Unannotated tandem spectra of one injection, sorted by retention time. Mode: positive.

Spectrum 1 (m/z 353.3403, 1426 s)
> 317.3203/11
> 233.2266/13
> 193.1952/26
> 191.1796/52
> 179.1796/13
> 177.1640/14
> 165.1638/26
> 151.1482/81
> 149.1325/33
> 137.1325/57
> 135.1171/11
> 127.1117/22
> 125.1325/25
> 123.1168/86
> 111.1167/63
> 109.1011/100
> 97.1010/46
> 95.0853/41

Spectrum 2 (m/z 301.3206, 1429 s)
> 301.3210/47
> 288.2918/48
> 283.2816/100
> 271.2841/65
> 161.0949/48
> 131.0491/42
> 102.8478/46
> 92.0251/43

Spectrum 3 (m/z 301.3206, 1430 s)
> 285.2169/7
> 284.2829/28
> 283.3460/100
> 273.2720/7
> 266.1291/5
> 259.2430/11
> 245.2234/8
> 240.2642/17
> 227.1554/11
> 219.0943/5
> 217.2153/12
> 213.1711/13
> 203.1097/6
> 189.0690/7
> 179.1608/9
> 151.0914/6
> 149.0588/5
> 135.0725/6

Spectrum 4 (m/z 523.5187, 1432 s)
> 506.3602/21
> 348.4305/4
> 333.9208/4
> 316.3672/4
> 268.2630/65
> 256.2641/60
> 184.0734/100
> 104.1069/36
> 99.9005/3
> 98.8998/4

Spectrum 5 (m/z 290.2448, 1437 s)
> 273.1289/57
> 272.2038/100
> 249.1251/8
> 227.1154/12
> 206.0424/16
> 205.0435/7
> 203.1477/6
> 202.0713/7
> 192.1198/17
> 189.1516/9
> 178.2101/6
> 175.1701/11
> 174.1471/8
> 161.0650/7
> 151.0959/7
> 148.9425/9
> 136.0610/6
> 135.0706/7

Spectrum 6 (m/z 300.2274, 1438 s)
> 283.2768/15
> 282.2652/100
> 265.2372/7

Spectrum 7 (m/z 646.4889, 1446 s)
> 631.5433/17
> 629.4679/6
> 628.4798/10
> 616.7957/5
> 599.5071/16
> 560.5336/13
> 541.5261/14
> 535.4433/14
> 534.3507/100
> 527.3743/8
> 526.2777/40
> 518.4231/51
> 517.4525/18
> 492.4586/5
> 488.4071/6
> 475.4042/9
> 432.3762/17
> 431.4248/6

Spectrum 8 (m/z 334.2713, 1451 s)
> 334.2724/24
> 304.2607/100

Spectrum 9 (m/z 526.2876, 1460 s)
> 526.2877/71
> 483.2449/5
> 465.2350/100
> 184.0732/4
> 167.9798/22

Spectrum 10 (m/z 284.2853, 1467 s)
> 267.2072/100
> 266.2545/18
> 249.2006/53
> 248.2296/9
> 247.2040/6

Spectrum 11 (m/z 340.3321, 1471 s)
> 323.2748/15
> 322.3204/85
> 313.2967/6
> 312.3533/100
> 298.2111/26
> 295.7772/6
> 291.3374/17
> 284.1154/8
> 281.2043/8
> 280.2954/18
> 267.2943/35
> 266.3082/8
> 263.2112/5
> 252.1958/10
> 242.1986/6
> 209.0917/5
> 186.0731/7
> 183.0466/7

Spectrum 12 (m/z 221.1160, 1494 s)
> 203.0657/100
> 193.0099/5
> 177.0981/3
> 175.1534/8
> 165.0784/56
> 164.0857/13
> 163.1148/21
> 161.1509/5
> 151.1520/30
> 137.0474/50
> 133.0860/13
> 123.1001/71
> 122.1054/8
> 109.0789/94
> 95.1015/78
> 83.0629/7
> 81.0352/51
> 69.0479/8

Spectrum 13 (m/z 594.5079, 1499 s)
> 362.2037/9
> 346.2083/100
> 344.1929/40
> 313.2360/85
> 282.2794/34
> 280.2634/16
> 265.2522/6
> 264.1812/8
> 263.2372/22
> 257.1732/7
> 248.0987/7
> 247.2418/4
> 245.2265/9
> 234.0834/5
> 170.1539/3
> 149.1324/3
> 109.1012/3
> 95.0850/3

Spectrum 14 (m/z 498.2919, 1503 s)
> 481.4089/11
> 480.4693/12
> 438.4409/4
> 366.3156/3
> 304.3609/6
> 216.9972/100

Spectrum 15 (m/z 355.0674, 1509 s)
> 338.3499/13
> 337.3647/74
> 336.3546/16
> 327.3694/5
> 326.3960/13
> 313.1995/5
> 309.2262/5
> 299.2293/9
> 295.2484/30
> 285.0513/25
> 268.9736/8
> 267.9951/9
> 266.9688/100
> 255.1090/6
> 253.3044/7
> 223.1404/7
> 209.0133/6
> 102.9478/12

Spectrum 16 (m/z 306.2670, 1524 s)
> 289.2763/100
> 288.3028/37
> 271.2778/33
> 218.1931/5
> 180.1955/4
> 178.1303/4
> 176.1656/11
> 175.0987/15
> 166.1567/19
> 165.1084/15
> 163.1259/4
> 152.1220/8
> 151.0566/6
> 150.1843/4
> 148.9100/4
> 136.0508/6
> 135.0807/8
> 83.0726/6

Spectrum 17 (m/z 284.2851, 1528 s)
> 267.2267/100
> 266.2541/22
> 249.2160/51
> 248.2290/11
> 247.2192/5

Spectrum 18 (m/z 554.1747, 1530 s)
> 537.4631/100
> 536.4086/39
> 535.2950/4
> 519.3768/11
> 505.5315/4
> 491.5010/4
> 480.4838/5
> 469.2683/9
> 414.2315/4
> 371.2891/4
> 352.3080/4
> 285.3500/19
> 284.2605/26
> 283.2644/33
> 282.2992/13
> 273.2115/9
> 271.3411/20
> 270.2626/6

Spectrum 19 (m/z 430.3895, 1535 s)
> 320.9596/3
> 312.2818/13
> 311.3214/100

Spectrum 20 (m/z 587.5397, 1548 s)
> 579.3350/12
> 578.6500/20
> 571.4847/21
> 570.4085/59
> 569.5080/89
> 559.5186/28
> 544.3386/23
> 543.5471/37
> 541.2388/26
> 535.1869/19
> 531.2935/35
> 530.3633/100
> 529.4160/37
> 502.1643/15
> 477.3280/13
> 425.3399/13
> 325.2711/22
> 293.8436/14

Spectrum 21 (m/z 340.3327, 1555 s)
> 325.1165/9
> 323.3425/22
> 322.3972/100
> 309.3784/50
> 304.2256/10
> 298.3260/13
> 296.2903/5
> 291.3549/6
> 284.1812/19
> 280.2540/12
> 266.2990/15
> 264.7332/6
> 255.2161/5
> 239.1075/7
> 238.1014/7
> 225.1779/8
> 193.2002/7
> 152.1305/6

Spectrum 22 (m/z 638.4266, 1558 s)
> 582.2455/100
> 581.2404/11
> 526.1830/20
> 525.1796/4
> 393.0874/4

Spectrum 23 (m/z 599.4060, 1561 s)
> 571.7404/4
> 363.9171/5
> 356.1371/4
> 315.1423/4
> 308.6944/4
> 268.7931/4
> 248.1200/4
> 233.9132/4
> 221.1810/41
> 220.1777/100
> 219.1744/83
> 206.2222/5
> 202.0296/5
> 167.9483/5
> 152.1799/4
> 106.0885/4

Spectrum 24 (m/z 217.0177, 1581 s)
> 200.0378/7
> 199.0439/59
> 183.0506/3
> 175.2232/30
> 173.0800/98
> 161.1028/12
> 158.0432/8
> 157.0943/46
> 155.0271/100
> 149.1829/3
> 147.0130/9
> 143.0536/5
> 133.1718/4
> 129.0384/13
> 121.0257/8
> 119.1132/3
> 115.0876/9
> 111.0865/14

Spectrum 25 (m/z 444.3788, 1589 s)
> 365.3019/13
> 364.3600/6
> 311.2935/43
> 258.2308/5
> 244.9961/5
> 176.9922/100
> 175.8746/5
> 143.9271/6
> 128.9538/8
> 120.9665/10

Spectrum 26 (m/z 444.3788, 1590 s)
> 429.0688/79
> 427.3563/100
> 426.3927/43
> 401.3724/12
> 399.7956/19
> 388.8007/14
> 386.3753/8
> 384.4636/31
> 381.4411/12
> 365.4316/12
> 360.1164/11
> 359.1018/8
> 347.3807/24
> 260.1335/12
> 223.1213/8
> 189.0874/9
> 176.9445/94
> 153.1373/12

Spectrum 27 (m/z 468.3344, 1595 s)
> 468.3343/76
> 450.3247/57
> 394.2986/19
> 314.3326/56
> 313.3291/18
> 312.3259/21
> 296.3222/100
> 295.3188/37
> 294.3153/55
> 155.0103/4

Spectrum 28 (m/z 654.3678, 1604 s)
> 637.3940/100
> 636.5781/11
> 611.1259/3
> 596.5424/5
> 594.4239/4
> 593.2992/14
> 592.3253/6
> 586.7004/5
> 570.2979/6
> 569.3277/10
> 511.4158/12
> 510.2361/6
> 316.2899/3
> 280.0092/4

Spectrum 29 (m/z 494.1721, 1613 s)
> 488.6712/4
> 477.4621/10
> 476.4199/100
> 475.5738/43
> 462.3326/9
> 459.5491/8
> 451.2729/6
> 450.2376/4
> 449.3569/7
> 437.4370/5
> 436.4374/17
> 435.3059/9
> 434.3255/5
> 431.0575/8
> 409.1271/8
> 405.3956/4
> 221.2342/7
> 214.9877/6

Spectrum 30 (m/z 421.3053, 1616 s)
> 405.9360/7
> 405.1928/4
> 404.2886/24
> 403.3833/96
> 393.3073/4
> 389.3825/3
> 379.4573/4
> 377.2895/6
> 376.2699/100
> 375.3350/7
> 362.3915/3
> 358.6581/4
> 347.3165/5
> 317.0466/6
> 293.3340/4
> 280.7855/6
> 163.1113/6
> 154.8242/8

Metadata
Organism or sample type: Homo sapiens
MS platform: LTQ Orbitrap Velos
Material: Calu-3 2B4 cells
Time: 12 hours
Treatment: MERS-CoV delta4b mutant infection
Method: lipidomics, positive mode
Project: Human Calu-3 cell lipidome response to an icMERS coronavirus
